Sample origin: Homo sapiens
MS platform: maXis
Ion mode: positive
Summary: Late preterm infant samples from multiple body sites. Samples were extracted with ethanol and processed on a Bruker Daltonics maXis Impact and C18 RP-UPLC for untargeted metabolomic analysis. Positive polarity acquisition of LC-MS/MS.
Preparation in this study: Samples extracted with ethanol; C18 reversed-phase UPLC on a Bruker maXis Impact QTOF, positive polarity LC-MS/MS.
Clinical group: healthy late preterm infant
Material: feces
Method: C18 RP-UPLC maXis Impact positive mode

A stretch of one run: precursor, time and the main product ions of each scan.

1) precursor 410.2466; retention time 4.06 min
strong (>30%): 159.1211 253.2010 271.2123
medium (5-30%): 145.1044 157.1048 171.1215 197.1371 199.1531 254.2047 392.2362

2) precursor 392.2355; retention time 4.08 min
strong (>30%): 157.1050 159.1205 197.1380 253.2014 271.2125
medium (5-30%): 143.0888 145.1053 171.1227 199.1525 254.2063

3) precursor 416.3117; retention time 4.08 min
strong (>30%): 416.3119
medium (5-30%): 85.0314 109.1028 121.1049 123.1206 125.0632 135.1201 144.1063 237.1937 321.2159

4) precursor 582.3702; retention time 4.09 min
strong (>30%): 89.0627 126.0254 339.2755 464.2958
medium (5-30%): 133.0894 161.1361 208.0706 371.2694 465.2987 579.3703

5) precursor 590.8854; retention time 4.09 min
strong (>30%): 89.0634 133.0892 177.1174
medium (5-30%): 107.0519 126.0229 155.1035 157.1051 337.1175 570.2548 589.3296

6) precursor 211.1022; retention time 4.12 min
strong (>30%): 105.0372 149.0639
medium (5-30%): 77.0419 95.0527 106.0399
weak (<5%): 150.0670

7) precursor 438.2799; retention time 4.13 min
strong (>30%): 133.1053 157.1061 159.1209 213.1687 281.2350 299.2454
medium (5-30%): 145.1048 147.1217 282.2372 420.2693

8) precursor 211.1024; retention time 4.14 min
strong (>30%): 105.0371 149.0642
medium (5-30%): 77.0420 95.0524 106.0394
weak (<5%): 150.0666

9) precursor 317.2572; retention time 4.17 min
strong (>30%): 105.0366 149.0641 281.2348
medium (5-30%): 131.0887 133.1057 145.1065 147.1197 159.1217 161.1375 299.2463

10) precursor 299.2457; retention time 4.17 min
strong (>30%): 81.0726 105.0727 131.0895 145.1056 147.1211 157.1057 159.1216 161.1379 173.1373 281.2339

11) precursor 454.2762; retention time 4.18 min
strong (>30%): 253.2020 297.2304
medium (5-30%): 145.1049 157.1045 159.1209 254.2077 279.2188 298.2337 451.2781 454.2795

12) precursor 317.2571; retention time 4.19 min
strong (>30%): 105.0367 149.0643
medium (5-30%): 131.0894 145.1044 147.1206 150.0677 159.1221 161.1377 281.2351 299.2465

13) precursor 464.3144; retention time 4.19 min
strong (>30%): 145.1059 147.1214 199.1530 243.1440 245.1587 307.2512 325.2633 335.2482 353.2582 371.2702

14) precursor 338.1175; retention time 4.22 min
strong (>30%): 105.0385 107.0901 109.1071 338.1154
medium (5-30%): 105.0751 129.0760 133.1020 229.0843 335.1931 336.1947

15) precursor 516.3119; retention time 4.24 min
strong (>30%): 126.0249 337.2608 355.2721 462.2794 480.2901
medium (5-30%): 159.1210 161.1358 208.0694 319.2499 338.2644

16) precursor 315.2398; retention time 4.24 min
strong (>30%): 105.0363 149.0634
medium (5-30%): 147.1210 150.0674 159.1210 171.1214 173.1367 255.2178 297.2283 315.2389

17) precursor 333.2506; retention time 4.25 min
strong (>30%): 149.0632
medium (5-30%): 105.0359 150.0677 255.2180 297.2301
weak (<5%): 107.0887 109.0664 133.1049 159.1201 173.1385

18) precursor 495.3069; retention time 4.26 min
strong (>30%): 297.2292 315.2393
medium (5-30%): 159.1208 255.2171 273.2272 279.2187 281.2318 298.2319 299.2437 316.2433

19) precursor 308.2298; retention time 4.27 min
strong (>30%): 290.2188 308.2299
medium (5-30%): 122.0625 136.0787 179.1345 262.2231 291.2217
weak (<5%): 123.0700 178.1270 192.1425

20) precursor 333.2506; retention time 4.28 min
strong (>30%): 149.0637
medium (5-30%): 105.0367 150.0666

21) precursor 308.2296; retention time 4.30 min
strong (>30%): 290.2172 308.2301
medium (5-30%): 107.0876 119.0874 123.0823 136.0768 179.1334 189.1316 262.2227 291.2202

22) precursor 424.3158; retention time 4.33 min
strong (>30%): 229.1642 317.2348 335.2458 352.2727 353.2598 370.2816
medium (5-30%): 199.1541 225.1689 227.1484 336.2485

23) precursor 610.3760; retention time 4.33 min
strong (>30%): 610.3758
medium (5-30%): 168.1055 293.1925 485.2892
weak (<5%): 150.0946 337.1170 414.3066 486.2943 578.2917 608.3572

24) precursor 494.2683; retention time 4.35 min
strong (>30%): 126.0249 209.1365 333.2294 351.2392 476.2581 491.2070
medium (5-30%): 155.0897 173.0987 210.1396 227.1470

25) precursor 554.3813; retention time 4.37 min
strong (>30%): 339.2762 356.3022 357.3049 374.3142
medium (5-30%): 133.0902 159.1201 161.1355 175.1506 201.1686 321.2643

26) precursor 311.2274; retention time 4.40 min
strong (>30%): 105.0353 149.0626
medium (5-30%): 83.0518 95.0876 107.0872 109.1053 125.0609 147.1185 149.0993 151.1155

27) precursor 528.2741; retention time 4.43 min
strong (>30%): 309.2648 337.2596 355.2705 430.3052
medium (5-30%): 215.1837 310.2669 338.2635 356.2751 412.2945 431.3082

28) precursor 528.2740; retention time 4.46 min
strong (>30%): 215.1839 309.2644 337.2600 355.2699 414.3085 430.3034
medium (5-30%): 159.1213 321.2646 339.2751 431.3063

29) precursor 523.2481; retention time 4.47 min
strong (>30%): 425.2773 523.2492
medium (5-30%): 309.2643 337.2587 355.2700 426.2817 430.3024 443.2874 444.2923 521.3109

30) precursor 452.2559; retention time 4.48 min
strong (>30%): 295.2119
medium (5-30%): 155.0885 157.1038 159.1201 251.1844 253.1999 277.2004 296.2153 327.1853 435.2291
